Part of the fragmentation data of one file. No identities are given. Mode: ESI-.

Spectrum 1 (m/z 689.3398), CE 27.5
#M/Z,rel_int (%)
59.0125,9
61.9870,6
71.0125,48
83.0490,6
89.0233,4
101.0231,5
109.0648,5
137.0232,6
163.1119,9
165.0183,9
171.1017,40
174.0315,4
175.0392,8
201.1124,20
207.1019,16
209.1176,100
210.1210,6
225.1128,28
227.1283,13
235.0822,4
253.0923,11
461.2022,5

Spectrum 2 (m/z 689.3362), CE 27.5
#M/Z,rel_int (%)
59.0124,6
61.9870,24
71.0125,28
78.9577,67
83.0490,8
96.9684,6
152.9948,36
163.1120,7
165.1277,4
171.1017,22
201.1125,11
207.1016,8
209.1176,100
210.1211,7
225.1125,15
227.1283,12
253.0927,6
293.2119,8
363.1211,10
395.1462,7
429.2045,6
657.3405,26

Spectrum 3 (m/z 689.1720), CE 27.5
#M/Z,rel_int (%)
93.0333,10
111.0438,5
119.0493,7
133.0285,28
134.0369,5
135.0441,99
145.0288,6
161.0235,52
173.0234,6
173.0447,10
179.0341,100
191.0554,54
219.0810,7
245.0606,10
247.0762,10
263.0712,15
291.0662,30
335.0522,12
335.0772,33
353.0880,32
509.1066,5
689.1718,21

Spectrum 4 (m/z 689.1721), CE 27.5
#M/Z,rel_int (%)
93.0334,13
119.0492,8
133.0285,32
135.0442,79
145.0287,6
161.0235,34
173.0446,23
179.0341,100
191.0554,55
219.0811,8
245.0601,15
247.0759,11
263.0711,17
273.0557,8
291.0659,27
307.0613,11
335.0565,43
341.0874,8
353.0878,37
509.1095,6
515.1197,12
689.1718,33

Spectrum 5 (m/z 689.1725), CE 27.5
#M/Z,rel_int (%)
67.0176,5
71.0126,4
93.0333,32
111.0441,6
133.0285,4
135.0441,11
137.0235,5
155.0341,4
161.0235,4
173.0447,100
174.0478,4
179.0343,16
191.0555,10
245.0603,5
263.0715,5
291.0659,3
307.0611,9
335.0526,24
336.0558,3
353.0877,17
509.1090,6
689.1718,9

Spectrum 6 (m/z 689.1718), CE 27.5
#M/Z,rel_int (%)
93.0334,14
111.0441,14
119.0491,21
133.0286,39
135.0442,86
145.0285,18
155.0338,12
161.0235,43
173.0448,21
179.0343,92
191.0555,100
219.0809,15
245.0606,38
247.0760,14
263.0709,42
273.0548,12
291.0662,42
307.0613,43
335.0540,44
335.0781,49
353.0874,69
689.1713,67

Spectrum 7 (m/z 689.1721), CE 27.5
#M/Z,rel_int (%)
93.0331,16
111.0439,12
119.0491,21
133.0285,34
135.0441,100
145.0285,21
161.0235,58
173.0237,12
173.0445,12
179.0341,97
191.0554,95
219.0810,13
245.0601,31
247.0768,12
263.0714,37
291.0661,34
307.0606,23
335.0516,29
335.0769,100
353.0877,94
526.1110,11
689.1719,75

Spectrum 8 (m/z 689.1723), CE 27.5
#M/Z,rel_int (%)
71.0126,7
93.0334,25
96.9587,5
111.0438,7
125.0232,7
133.0284,16
135.0290,10
135.0441,38
161.0234,16
173.0446,100
174.0313,8
179.0341,66
191.0553,18
263.0707,9
291.0661,14
307.0597,10
335.0538,43
341.0882,8
353.0880,28
509.1075,5
515.1210,12
689.1635,9

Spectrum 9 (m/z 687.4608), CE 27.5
#M/Z,rel_int (%)
76.9930,28
78.9576,73
152.9949,58
159.1396,26
255.2324,100
295.2287,36
391.2259,31
461.0572,37
544.5184,30

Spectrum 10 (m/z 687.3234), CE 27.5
#M/Z,rel_int (%)
59.0124,5
69.0332,4
71.0126,5
71.0489,2
83.0489,4
89.0231,3
101.0231,4
125.0962,2
151.1118,3
161.0963,4
163.1119,4
165.1273,2
179.1067,7
197.1176,67
198.1212,3
209.1177,49
210.1215,3
227.1282,5
241.1076,5
253.0927,3
477.1981,4
687.3227,100

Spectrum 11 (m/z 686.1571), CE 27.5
#M/Z,rel_int (%)
59.0125,4
61.9870,7
108.0208,2
109.0284,3
121.0282,3
125.0235,3
151.0028,2
165.0184,10
169.0141,2
243.0302,3
255.0297,2
271.0247,36
272.0287,3
299.0194,58
300.0255,9
301.0342,4
314.0430,65
315.0503,29
316.0532,3
623.1614,100
624.1662,16

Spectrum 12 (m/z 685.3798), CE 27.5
#M/Z,rel_int (%)
59.0124,1
61.9870,2
71.0125,1
87.0074,1
149.0598,2
150.0677,36
151.0720,2
163.0755,6
164.0834,7
167.0341,2
178.0990,2
179.1069,21
306.1826,2
321.2069,1
343.2125,5
462.2979,3
477.3218,9
505.3164,3
522.3192,2
523.3272,29
524.3298,4
685.3803,100

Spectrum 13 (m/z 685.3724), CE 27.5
#M/Z,rel_int (%)
59.0118,3
61.9864,6
197.0215,8
487.3428,100
488.3461,17
523.2922,3
685.3750,25

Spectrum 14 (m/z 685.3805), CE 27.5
#M/Z,rel_int (%)
59.0126,2
61.9870,5
71.0126,2
123.0442,3
125.0235,3
149.0599,2
150.0676,40
163.0755,7
164.0834,8
167.0344,2
169.0131,2
179.1069,21
313.2027,3
343.2124,4
462.3000,2
477.3215,5
493.3160,3
505.3172,5
522.3176,2
523.3271,21
524.3305,3
685.3810,100

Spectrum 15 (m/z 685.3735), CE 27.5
#M/Z,rel_int (%)
59.0125,47
61.9870,42
71.0125,13
85.0283,8
89.0232,5
101.0232,8
113.0232,6
125.0233,10
167.0342,10
169.0138,6
171.1016,11
175.0397,8
197.0214,8
209.1176,13
223.1335,8
227.1285,11
345.0411,11
346.0479,56
347.0518,11
485.3267,6
487.3426,100
488.3455,17

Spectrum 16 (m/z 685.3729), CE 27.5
#M/Z,rel_int (%)
59.0119,14
61.9864,12
71.0125,4
101.0224,2
116.9277,4
117.9265,2
125.0223,2
167.0332,2
175.0381,2
197.0219,8
209.1181,4
227.1273,4
487.3430,100
488.3461,14
685.3772,41

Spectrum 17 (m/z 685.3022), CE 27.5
#M/Z,rel_int (%)
57.0332,15
59.0125,11
61.9870,33
83.0489,47
93.0333,12
147.0442,19
163.0756,18
167.0342,13
171.1021,11
189.0914,11
209.1176,19
223.1333,16
298.0848,11
299.0913,10
313.1082,35
342.1105,20
357.1339,41
503.2068,17
521.2181,60
522.2216,10
667.2912,30
685.3000,100

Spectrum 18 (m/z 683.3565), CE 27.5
#M/Z,rel_int (%)
59.0114,3
61.9859,23
61.9895,6
71.0114,2
123.0439,2
125.0218,2
197.0216,9
209.1155,2
439.3213,4
485.3271,100
486.3309,19
683.3601,31

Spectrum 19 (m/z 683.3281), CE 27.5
#M/Z,rel_int (%)
59.0125,24
61.9870,32
69.0331,4
71.0125,11
75.0074,5
85.0282,8
87.0074,3
89.0230,4
99.0075,4
101.0234,5
113.0233,8
125.0961,3
179.1076,7
195.1379,6
197.1176,51
205.1229,6
209.1178,12
223.1334,22
237.1481,4
253.0920,3
477.1976,4
683.3280,100

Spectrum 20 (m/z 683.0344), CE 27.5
#M/Z,rel_int (%)
65.0020,3
83.0124,2
107.0126,5
109.0283,2
121.0283,5
151.0027,26
178.9977,14
301.0351,100
302.0388,8
380.9920,31
381.9941,2

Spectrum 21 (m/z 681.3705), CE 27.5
#M/Z,rel_int (%)
59.0125,47
61.9870,22
71.0125,32
73.0282,11
83.0126,5
85.0282,11
87.0076,13
89.0231,8
101.0232,22
113.0232,11
115.0025,15
119.0490,8
125.0233,7
163.0392,7
175.0238,28
175.0392,13
191.0340,6
357.2646,19
473.3276,9
489.3224,10
506.1933,6
681.3705,100

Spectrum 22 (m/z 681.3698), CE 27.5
#M/Z,rel_int (%)
59.0125,49
61.9870,18
71.0125,28
73.0282,9
83.0125,5
85.0282,14
87.0075,11
89.0231,7
101.0232,23
113.0234,11
115.0026,13
119.0490,14
125.0235,8
163.0391,12
169.0133,5
175.0238,25
175.0392,11
341.1077,6
357.2647,25
473.3275,10
489.3221,13
681.3710,100

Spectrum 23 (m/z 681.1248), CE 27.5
#M/Z,rel_int (%)
59.0124,11
61.9870,52
71.0125,4
85.0282,11
87.0076,3
93.0333,9
111.0441,3
135.0440,5
161.0235,5
191.0554,36
329.0456,5
417.0750,4
434.0419,4
435.0901,6
445.0715,44
446.0775,14
463.0821,100
464.0853,15
489.3582,16
507.0713,10
663.1154,5
681.1245,81

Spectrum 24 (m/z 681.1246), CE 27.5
#M/Z,rel_int (%)
59.0125,5
61.9870,13
71.0124,2
85.0281,3
89.0230,2
93.0333,4
111.0440,2
155.0339,2
161.0234,3
173.0444,7
191.0554,13
357.2642,8
417.0761,4
445.0713,22
446.0764,6
448.0577,9
458.3388,2
463.0819,100
464.0849,14
507.0728,2
681.1230,5

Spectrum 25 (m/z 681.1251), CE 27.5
#M/Z,rel_int (%)
59.0125,8
61.9870,16
71.0126,3
85.0282,11
93.0334,7
111.0440,2
175.0392,4
191.0554,33
285.0565,2
329.0455,11
416.0685,4
417.0758,3
445.0716,6
446.0788,2
463.0825,10
471.0502,4
489.0615,41
490.0656,7
507.0720,29
508.0758,5
663.1147,9
681.1249,100

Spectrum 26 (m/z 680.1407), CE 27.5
#M/Z,rel_int (%)
61.9870,100
173.0235,4
174.0312,4

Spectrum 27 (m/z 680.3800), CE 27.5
#M/Z,rel_int (%)
61.9870,100

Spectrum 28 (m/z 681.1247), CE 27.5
#M/Z,rel_int (%)
59.0125,7
61.9870,15
85.0282,10
93.0333,9
111.0440,4
119.0491,5
145.0284,4
161.0235,5
163.0392,7
191.0554,28
279.0657,4
329.0448,6
417.0753,5
434.0397,3
435.0887,5
445.0714,42
446.0774,13
463.0822,100
464.0856,16
507.0717,8
663.1147,7
681.1246,78

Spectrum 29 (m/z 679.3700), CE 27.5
#M/Z,rel_int (%)
59.0125,2
61.9870,6
131.0493,4
174.0315,11
175.0392,100
176.0427,5
359.2801,4

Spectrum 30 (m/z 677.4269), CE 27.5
#M/Z,rel_int (%)
59.0125,36
61.9871,2
455.3528,100
456.3559,17

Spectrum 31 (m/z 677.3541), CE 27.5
#M/Z,rel_int (%)
61.9870,2
131.0492,4
174.0314,11
175.0392,100
176.0426,5
357.2646,3

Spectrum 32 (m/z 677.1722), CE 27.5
#M/Z,rel_int (%)
81.0333,13
83.0490,34
109.0283,13
125.0234,11
135.0441,16
147.0442,16
149.0599,30
161.0235,13
161.0597,13
175.0393,26
189.0548,18
191.0704,11
217.0499,18
219.0295,12
225.1604,23
235.0604,15
281.0669,14
295.0819,16
339.0718,100
437.0879,12
451.3288,11
677.1740,17

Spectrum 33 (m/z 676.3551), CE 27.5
#M/Z,rel_int (%)
61.9870,100

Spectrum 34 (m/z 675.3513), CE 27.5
#M/Z,rel_int (%)
61.9871,10
78.9578,100
96.9685,10
113.0959,4
134.9845,2
152.9949,69
195.1383,6
207.1019,2
209.1178,27
223.1337,13
225.1130,2
227.1279,5
293.2122,38
294.2165,4
295.2277,8
363.1214,6
429.2042,9
431.2210,2
447.2147,5
587.2623,7
657.3383,4

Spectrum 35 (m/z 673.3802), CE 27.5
#M/Z,rel_int (%)
55.0175,3
57.0332,2
59.0125,35
61.9870,2
71.0125,36
73.0282,15
83.0126,11
85.0282,20
87.0075,2
89.0231,4
95.0126,2
99.0076,5
101.0232,30
113.0233,15
125.0234,3
159.0294,2
161.0447,12
209.1178,11
467.3011,20
468.3045,3
613.3589,100
614.3618,20

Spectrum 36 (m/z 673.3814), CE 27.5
#M/Z,rel_int (%)
59.0125,33
61.9870,5
71.0125,21
73.0282,7
83.0126,4
83.0489,4
85.0282,11
89.0233,4
101.0232,19
113.0232,10
131.0339,27
161.0445,9
163.1121,4
199.1329,4
209.1177,100
210.1211,9
227.1284,22
253.0926,7
481.3170,34
482.3209,5
525.3068,9
613.3589,17

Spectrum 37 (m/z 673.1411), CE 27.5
#M/Z,rel_int (%)
59.0125,19
61.9871,18
109.0285,15
125.0232,26
145.0287,25
147.0444,13
149.0598,50
159.0440,15
161.0234,20
173.0235,27
175.0394,21
219.0294,23
237.0387,34
277.0860,17
305.0819,28
331.0612,14
337.0557,100
349.0716,35
393.0615,76
475.0667,33
493.0764,33
655.1310,14

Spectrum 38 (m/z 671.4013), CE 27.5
#M/Z,rel_int (%)
59.0125,18
61.9870,39
108.0205,37
109.0285,26
123.0440,31
125.0235,16
150.0677,69
152.0106,33
153.0185,17
153.0546,37
163.0755,17
164.0832,14
169.0133,17
179.1069,37
207.1019,23
209.1177,40
225.1126,20
299.2232,13
479.3382,12
491.3360,13
509.3476,14
671.4007,100

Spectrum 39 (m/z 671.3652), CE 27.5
#M/Z,rel_int (%)
59.0123,2
108.0204,2
109.0284,2
136.0520,30
149.0597,7
150.0677,11
152.0105,4
164.0836,3
165.0912,34
166.0944,2
278.0220,2
307.0251,2
307.1914,2
324.0276,11
325.0351,9
343.2133,6
463.3071,12
491.3037,3
508.3060,2
509.3117,34
510.3159,5
671.3648,100

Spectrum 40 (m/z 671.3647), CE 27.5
#M/Z,rel_int (%)
59.0125,21
61.9870,17
71.0125,40
73.0282,14
85.0282,16
89.0231,11
101.0232,30
109.0648,17
113.0233,14
125.0233,9
161.0446,10
163.1120,14
207.1021,44
209.1176,80
210.1214,9
225.1127,35
227.1284,13
253.0921,9
461.2047,9
611.3431,100
612.3465,21
653.3152,11

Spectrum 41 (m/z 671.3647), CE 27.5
#M/Z,rel_int (%)
59.0125,34
61.9870,9
71.0125,24
73.0282,9
83.0489,8
85.0282,13
101.0232,23
109.0647,19
113.0233,11
131.0339,21
161.0446,11
163.1120,16
207.1020,52
209.1177,100
225.1127,27
227.1285,13
461.2027,9
479.3009,36
523.2900,9
611.3438,13
635.3054,8
653.3167,12

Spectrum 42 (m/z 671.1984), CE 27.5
#M/Z,rel_int (%)
59.0125,5
61.9870,5
71.0125,6
101.0232,6
107.0127,13
109.0283,5
123.0077,14
125.0233,66
135.0445,5
136.0155,13
139.0027,5
151.0027,11
151.0392,13
168.0054,5
169.0133,70
183.0293,5
187.0393,5
307.0608,8
313.0564,18
335.0549,21
509.1094,5
671.1978,100

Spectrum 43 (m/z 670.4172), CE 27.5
#M/Z,rel_int (%)
59.0125,6
61.9870,100

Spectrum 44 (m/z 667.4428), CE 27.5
#M/Z,rel_int (%)
59.0125,100
171.1018,4
277.2171,3
607.4228,3
667.4415,5

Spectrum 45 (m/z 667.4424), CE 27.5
#M/Z,rel_int (%)
59.0125,100
71.0125,3
78.9577,6
152.9949,4
223.1333,6
224.1368,3
375.2899,8
607.4213,3
667.4457,5

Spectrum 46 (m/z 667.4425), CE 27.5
#M/Z,rel_int (%)
59.0125,100
667.4437,5

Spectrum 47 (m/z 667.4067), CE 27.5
#M/Z,rel_int (%)
59.0125,15
61.9870,20
71.0125,15
85.0281,2
89.0231,18
101.0231,8
113.0231,4
119.0338,3
161.0444,2
179.0552,11
207.1020,5
223.1333,6
225.1126,5
487.3427,100
488.3463,17
504.0849,9
505.0907,2

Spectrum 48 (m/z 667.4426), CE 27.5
#M/Z,rel_int (%)
59.0125,100
61.9871,3
453.3372,2

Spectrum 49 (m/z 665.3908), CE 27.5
#M/Z,rel_int (%)
59.0125,14
61.9870,3
71.0125,16
89.0232,21
101.0232,6
113.0234,4
119.0339,4
143.0343,2
161.0447,3
179.0551,11
485.3272,100
486.3312,15

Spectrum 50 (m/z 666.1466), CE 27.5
#M/Z,rel_int (%)
59.0124,7
61.9870,85
71.0125,8
96.9586,5
99.0076,85
119.0489,7
159.0290,52
161.0237,5
163.0394,6
175.0393,5
269.0317,4
329.0439,7
330.0530,52
331.0599,22
343.0486,12
344.0565,12
356.0555,4
443.0661,4
503.0858,24
504.0937,7
606.1230,6
666.1461,100

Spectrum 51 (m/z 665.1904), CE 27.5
#M/Z,rel_int (%)
59.0126,2
79.9561,8
96.9588,100
313.0723,2
328.0950,5
343.1185,5
358.1417,9
468.1101,2
665.1909,47

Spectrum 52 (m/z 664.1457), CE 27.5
#M/Z,rel_int (%)
59.0125,6
61.9870,16
209.1174,5
342.0531,10
343.0604,5
439.0847,4
440.0924,10
441.0988,5
456.0862,7
457.0953,13
458.1031,38
459.1072,5
469.0937,5
470.1025,9
487.1059,7
500.1143,6
501.3217,7
618.1382,5
620.1558,100
621.1592,20
636.1522,6
664.1454,42

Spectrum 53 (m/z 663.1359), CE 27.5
#M/Z,rel_int (%)
61.9870,3
71.0125,2
222.0318,10
225.0559,3
240.0420,4
250.0268,12
251.0341,3
253.0498,5
278.0219,18
279.0291,10
281.0448,3
295.0247,2
296.0317,2
307.0246,17
308.0298,3
323.0192,3
324.0273,100
325.0348,79
326.0391,7
487.0886,22
488.0923,2
663.1354,40

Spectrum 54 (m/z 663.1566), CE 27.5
#M/Z,rel_int (%)
87.0076,10
105.0183,13
119.0490,21
125.0234,11
133.0284,18
135.0440,42
145.0286,18
160.0156,13
161.0236,13
165.0395,100
175.0392,19
179.0341,61
205.0499,20
245.0608,18
263.0715,22
271.0249,12
291.0660,12
307.0612,28
316.0224,17
327.0721,60
335.0560,55
369.0819,10

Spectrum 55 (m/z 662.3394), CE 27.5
#M/Z,rel_int (%)
61.9870,100

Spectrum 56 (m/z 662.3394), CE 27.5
#M/Z,rel_int (%)
61.9870,100

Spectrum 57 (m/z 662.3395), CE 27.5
#M/Z,rel_int (%)
61.9870,100

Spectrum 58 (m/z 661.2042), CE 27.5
#M/Z,rel_int (%)
109.0284,35
123.0441,21
125.0234,32
137.0234,62
151.0390,16
161.0236,12
165.0185,31
179.0342,31
180.0419,16
195.0658,19
203.0708,27
205.0501,14
209.0813,18
225.0767,16
245.0819,31
283.1089,32
289.0718,86
295.1091,15
359.1256,17
509.1566,26
629.1756,34
661.2021,100

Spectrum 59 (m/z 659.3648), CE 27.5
#M/Z,rel_int (%)
55.0175,4
57.0332,3
59.0125,39
71.0126,46
73.0282,16
83.0126,8
85.0282,22
87.0076,2
89.0232,5
95.0126,4
99.0075,9
101.0232,39
113.0233,19
131.0340,21
143.0342,3
159.0290,4
161.0446,23
467.3013,100
468.3046,16
599.3441,55
600.3464,10

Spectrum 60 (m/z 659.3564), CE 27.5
#M/Z,rel_int (%)
61.9870,4
78.9578,100
83.0489,5
96.9684,9
152.9949,56
163.1121,4
165.1273,2
195.1386,7
209.1177,62
210.1210,4
227.1285,8
277.2176,5
295.2278,26
296.2320,2
363.1214,36
364.1242,2
381.1316,8
431.2203,11
449.2291,4
659.3563,53

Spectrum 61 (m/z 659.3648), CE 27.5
#M/Z,rel_int (%)
55.0176,4
57.0332,5
59.0125,56
61.9870,3
71.0125,60
73.0282,22
83.0126,9
85.0282,29
89.0232,9
95.0126,4
99.0075,10
101.0232,48
113.0233,24
131.0340,35
143.0340,4
159.0293,5
161.0446,30
467.3011,100
468.3044,14
497.0500,5
599.3434,84
600.3468,17

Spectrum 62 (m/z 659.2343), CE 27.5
#M/Z,rel_int (%)
59.0125,11
96.9588,43
137.0233,21
151.0029,15
165.0184,74
166.0262,39
179.0341,17
180.0419,50
181.0498,77
191.0340,14
192.0418,11
195.0656,52
203.0345,25
210.0527,11
218.0577,20
225.0763,23
233.0816,33
236.0687,18
251.0921,83
433.1501,32
611.2146,15
659.2345,100

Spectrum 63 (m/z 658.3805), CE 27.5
#M/Z,rel_int (%)
61.9870,100
78.9577,2

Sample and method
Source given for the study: Carya illinoinensis
MS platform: Q Exactive
Dataset: Reference metabolome of Carya illinoinensis, several tissues, redundant spectra removed
